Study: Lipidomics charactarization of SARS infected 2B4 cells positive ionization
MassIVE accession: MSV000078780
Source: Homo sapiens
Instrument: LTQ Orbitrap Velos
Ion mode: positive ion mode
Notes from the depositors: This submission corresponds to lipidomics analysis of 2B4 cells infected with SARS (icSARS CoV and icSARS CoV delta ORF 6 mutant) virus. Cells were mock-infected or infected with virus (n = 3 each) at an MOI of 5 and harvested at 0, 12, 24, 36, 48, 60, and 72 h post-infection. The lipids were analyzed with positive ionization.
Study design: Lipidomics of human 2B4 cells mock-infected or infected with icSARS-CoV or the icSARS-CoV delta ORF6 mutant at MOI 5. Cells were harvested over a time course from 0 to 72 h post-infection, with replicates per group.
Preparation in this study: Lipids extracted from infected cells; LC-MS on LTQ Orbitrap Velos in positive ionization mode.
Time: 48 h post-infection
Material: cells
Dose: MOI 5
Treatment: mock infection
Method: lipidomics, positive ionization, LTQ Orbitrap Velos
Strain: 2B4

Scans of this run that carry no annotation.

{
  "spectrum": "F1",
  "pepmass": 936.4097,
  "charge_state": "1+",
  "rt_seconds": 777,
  "mz": [282.987,375.283,469.494,487.501,505.414,531.189,572.433,601.282,622.128,623.070,625.381,654.667,673.378,676.491,697.677,737.218,740.273,743.308,800.725,831.510,833.114,842.438,847.565,849.673,860.446,863.549,873.376,875.788,880.440,890.358,900.957,901.706,902.435,905.618,918.643,919.697],
  "y": [12,10,8,8,8,9,10,9,26,14,8,24,10,22,10,11,10,18,29,9,8,15,8,9,8,10,9,10,11,22,40,92,9,9,61,100]
}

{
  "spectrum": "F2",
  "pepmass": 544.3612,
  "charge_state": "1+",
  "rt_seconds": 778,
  "mz": [102.128,184.073,233.150,234.154,466.296],
  "y": [100,5,17,14,5]
}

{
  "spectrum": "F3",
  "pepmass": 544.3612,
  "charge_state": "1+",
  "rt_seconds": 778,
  "mz": [285.113,403.244,471.307,488.270,496.327,509.354,514.346,526.331,527.339,535.688],
  "y": [5,8,12,5,45,9,78,100,80,9]
}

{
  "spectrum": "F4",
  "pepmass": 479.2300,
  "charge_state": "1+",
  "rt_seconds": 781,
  "mz": [227.050,228.088,405.210,409.247,419.225,423.296,433.152,443.283,461.140,462.202,462.998],
  "y": [19,18,13,7,7,25,11,14,100,53,9]
}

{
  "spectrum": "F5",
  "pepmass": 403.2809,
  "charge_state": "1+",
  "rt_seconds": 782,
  "mz": [143.029,333.250,347.157,357.227,361.275,365.279,367.271,375.286,384.344,385.308,386.338],
  "y": [6,100,6,9,19,4,9,5,15,52,11]
}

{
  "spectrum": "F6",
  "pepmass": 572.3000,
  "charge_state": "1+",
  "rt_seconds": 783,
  "mz": [135.020,136.025,137.003,160.096,173.034,174.021,259.120,260.220,265.184,266.101,267.116,268.077,284.084,285.132,286.131,287.138,288.123,325.168,326.159,327.170,328.167,329.173,330.216,387.286,415.326,431.281,459.278,460.288,512.473,516.334,526.390,537.329,542.136,554.288,555.395,563.514],
  "y": [44,30,12,5,8,5,5,5,8,15,14,5,9,31,60,57,30,23,61,78,70,26,22,8,12,5,7,13,7,5,6,14,11,35,100,7]
}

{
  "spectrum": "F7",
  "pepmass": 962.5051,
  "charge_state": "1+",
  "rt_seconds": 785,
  "mz": [493.258,777.428,945.443],
  "y": [86,100,34]
}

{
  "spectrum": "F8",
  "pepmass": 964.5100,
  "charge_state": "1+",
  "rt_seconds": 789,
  "mz": [209.057,493.292,494.380,495.320,777.646,778.600,779.492,929.251,946.482,947.561],
  "y": [6,32,44,28,4,23,100,7,13,29]
}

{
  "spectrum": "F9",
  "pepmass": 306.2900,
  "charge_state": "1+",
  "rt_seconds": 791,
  "mz": [122.059,123.069,256.268,257.276,258.258,287.271],
  "y": [14,5,8,100,5,37]
}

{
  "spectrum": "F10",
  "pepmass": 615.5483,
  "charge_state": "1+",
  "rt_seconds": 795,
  "mz": [146.062,158.964,256.263,286.274,294.260,296.275,304.284,312.271,329.284,330.281,356.296,433.344,479.239,567.525,615.548],
  "y": [1,1,4,5,1,2,2,1,5,17,2,1,3,1,100]
}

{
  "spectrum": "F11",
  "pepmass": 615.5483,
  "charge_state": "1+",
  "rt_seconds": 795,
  "mz": [256.241,286.253,296.273,304.274,311.225,312.272,313.244,330.272,356.279,432.378,433.388,479.266,480.261,555.384,567.523,571.569,580.360,585.140,597.298,598.353,606.369],
  "y": [10,19,6,19,9,49,6,16,11,7,25,100,6,14,5,8,5,17,19,45,5]
}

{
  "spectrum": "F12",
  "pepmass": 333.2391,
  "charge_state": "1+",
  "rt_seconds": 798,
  "mz": [233.102,249.238,251.106,259.078,263.137,273.194,277.115,287.175,291.123,297.156,303.210,305.240,314.290,315.188,316.176],
  "y": [61,8,5,5,33,5,15,11,7,10,15,10,14,100,8]
}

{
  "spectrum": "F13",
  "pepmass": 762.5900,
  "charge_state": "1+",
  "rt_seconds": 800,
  "mz": [183.999,184.999,185.997,577.556,727.399,744.448,745.454],
  "y": [100,32,12,37,6,6,8]
}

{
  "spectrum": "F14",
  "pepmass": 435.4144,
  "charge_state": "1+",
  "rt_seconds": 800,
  "mz": [132.059,158.922,270.237,304.242,317.113,322.975,379.132,389.279,399.240,403.145,417.244,418.238],
  "y": [12,9,30,7,6,7,100,5,6,12,37,11]
}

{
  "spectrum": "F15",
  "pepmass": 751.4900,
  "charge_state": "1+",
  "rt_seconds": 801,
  "mz": [364.256,365.272,388.287,390.283,391.268,610.588,691.478,721.292,733.482,734.474],
  "y": [11,9,6,6,6,4,100,11,9,71]
}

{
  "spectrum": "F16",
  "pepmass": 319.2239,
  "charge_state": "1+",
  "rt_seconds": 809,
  "mz": [221.104,249.122,263.129,291.183,301.167],
  "y": [18,100,6,10,18]
}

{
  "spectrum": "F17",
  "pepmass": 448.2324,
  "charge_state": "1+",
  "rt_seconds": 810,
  "mz": [180.121,195.060,219.063,233.141,234.097,304.196,316.237,317.214,318.208,327.259,341.107,342.102,347.261,355.101,356.178,373.242,374.272,377.272,388.261,391.239,392.163,401.317,402.215,403.340,404.255,411.255,412.244,413.258,418.312,420.324,429.247,430.262,431.245,432.158,439.079,439.890],
  "y": [6,43,9,10,8,8,6,6,6,7,20,50,9,6,11,8,12,18,7,11,16,7,21,8,6,7,11,36,6,7,34,93,100,30,14,17]
}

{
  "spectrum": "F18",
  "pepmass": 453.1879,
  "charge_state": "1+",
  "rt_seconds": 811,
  "mz": [139.017,210.128,226.136,227.147,229.061,243.116,244.111,351.186,379.224,383.254,393.198,397.175,407.189,417.295,418.267,434.290,435.293,436.312,444.051,444.750,445.360],
  "y": [18,19,10,14,26,5,10,4,8,6,5,13,12,14,4,15,100,45,11,5,6]
}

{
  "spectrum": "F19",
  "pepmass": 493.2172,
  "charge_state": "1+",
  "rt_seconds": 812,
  "mz": [135.044,184.002,184.994,209.091,239.086,325.162,327.167,408.886,419.214,423.184,433.241,436.253,437.199,447.264,457.285,471.819,474.330,475.314,476.223,477.026,484.289],
  "y": [11,44,7,13,6,15,8,6,6,8,9,5,14,7,9,100,33,65,26,5,5]
}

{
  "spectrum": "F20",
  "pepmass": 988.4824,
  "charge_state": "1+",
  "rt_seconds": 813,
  "mz": [493.266,519.253,737.345,803.455,927.865,928.691,970.880,971.671],
  "y": [71,63,12,57,10,68,26,100]
}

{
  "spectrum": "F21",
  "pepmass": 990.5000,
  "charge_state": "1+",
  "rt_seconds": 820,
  "mz": [493.343,777.533,805.542,955.501,956.206,973.665],
  "y": [8,6,5,100,5,5]
}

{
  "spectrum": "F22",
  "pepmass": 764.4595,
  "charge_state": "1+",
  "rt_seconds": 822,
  "mz": [156.968,229.081,271.041,385.203,499.055,623.545,687.419,704.520,729.424,747.523],
  "y": [27,5,53,10,7,8,5,17,100,35]
}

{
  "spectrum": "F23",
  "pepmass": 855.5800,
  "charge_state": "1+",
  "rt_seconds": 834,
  "mz": [794.599,795.565,837.594,838.584],
  "y": [18,98,87,100]
}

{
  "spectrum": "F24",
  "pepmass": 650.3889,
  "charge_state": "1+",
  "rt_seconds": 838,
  "mz": [559.332,577.323,615.395,632.555,633.396],
  "y": [16,54,66,10,100]
}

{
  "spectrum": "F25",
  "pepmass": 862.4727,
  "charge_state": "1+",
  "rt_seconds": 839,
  "mz": [677.540,726.504,827.462,844.475,845.440],
  "y": [5,4,100,10,7]
}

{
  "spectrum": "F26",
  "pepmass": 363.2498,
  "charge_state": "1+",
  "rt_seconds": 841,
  "mz": [233.138,293.181,303.238,331.225,345.217],
  "y": [5,26,100,14,7]
}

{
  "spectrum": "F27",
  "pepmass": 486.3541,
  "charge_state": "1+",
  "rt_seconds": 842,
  "mz": [105.034,107.079,121.028,195.027,204.227,224.022,233.139,304.283,364.803,385.211,386.214,391.886,393.113,409.107,420.306,424.833,470.093],
  "y": [24,10,75,10,11,14,15,15,11,100,57,15,26,19,10,12,11]
}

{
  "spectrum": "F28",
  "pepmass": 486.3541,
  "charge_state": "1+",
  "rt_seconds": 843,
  "mz": [385.236,386.280,399.248,450.354,468.291,469.236,477.571],
  "y": [12,8,100,7,7,13,5]
}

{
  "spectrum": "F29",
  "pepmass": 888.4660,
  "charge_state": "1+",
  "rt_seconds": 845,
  "mz": [419.223,493.252,569.336,703.382,737.387,777.462,871.468],
  "y": [10,100,9,44,28,77,11]
}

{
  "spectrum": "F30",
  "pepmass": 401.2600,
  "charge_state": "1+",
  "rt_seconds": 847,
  "mz": [98.984,100.989,101.096,102.099,125.000,143.010,144.013,145.015,199.073,200.076,201.077,299.160,300.165,301.167],
  "y": [14,5,37,13,10,32,5,18,100,76,86,4,12,28]
}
